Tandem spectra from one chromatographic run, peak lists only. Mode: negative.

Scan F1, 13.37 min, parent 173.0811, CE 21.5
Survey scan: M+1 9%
>40%: 111.0802; 173.0810
10-40%: 116.9269
<10%: 59.0124; 78.1002; 99.9243; 100.9318; 115.9193; 127.1113

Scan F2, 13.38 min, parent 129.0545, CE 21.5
>40%: 83.9205; 85.0283; 99.9243; 101.0230; 129.0545
10-40%: 85.9215

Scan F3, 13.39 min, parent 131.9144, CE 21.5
>40%: 115.9194
<10%: 71.1913; 71.1973; 71.2010; 99.9244; 100.9322

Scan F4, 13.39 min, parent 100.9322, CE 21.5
>40%: 100.9322
<10%: 57.0331; 62.9386

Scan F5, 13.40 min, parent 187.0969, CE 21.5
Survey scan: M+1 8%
>40%: 125.0959; 187.0968
10-40%: 158.8920; 159.8925
<10%: 99.9244; 126.0993; 142.8972; 143.0705; 143.8978; 169.0863

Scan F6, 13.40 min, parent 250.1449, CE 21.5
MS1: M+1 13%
>40%: 250.1447
<10%: 108.8467; 134.9862; 186.2097

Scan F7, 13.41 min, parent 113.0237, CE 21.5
>40%: 68.9942

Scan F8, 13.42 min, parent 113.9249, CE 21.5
>40%: 68.9943; 69.9976; 113.9249
10-40%: 97.9298
<10%: 59.0486

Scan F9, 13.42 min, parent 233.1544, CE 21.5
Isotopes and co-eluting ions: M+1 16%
>40%: 233.1541
<10%: 83.0488; 159.0649; 164.8070; 188.9417

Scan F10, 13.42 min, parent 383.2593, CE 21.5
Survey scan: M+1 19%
>40%: 383.2595
<10%: 377.4191

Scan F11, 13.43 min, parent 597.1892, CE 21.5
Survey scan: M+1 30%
>40%: 115.9194; 158.9744; 550.4829
10-40%: 100.9321; 112.9841; 551.4863
<10%: 283.0040

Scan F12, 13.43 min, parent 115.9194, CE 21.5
>40%: 115.9193
10-40%: 99.9243

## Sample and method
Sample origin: Solanum lycopersicum
MS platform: Thermo Q Exactive Plus Orbitrap
Study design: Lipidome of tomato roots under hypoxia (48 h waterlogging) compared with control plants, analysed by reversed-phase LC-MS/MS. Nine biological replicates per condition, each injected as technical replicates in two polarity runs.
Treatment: hypoxia (48 h waterlogging)
Material: roots
Method: C30 reversed phase, negative mode
Strain: Moneymaker
Extract: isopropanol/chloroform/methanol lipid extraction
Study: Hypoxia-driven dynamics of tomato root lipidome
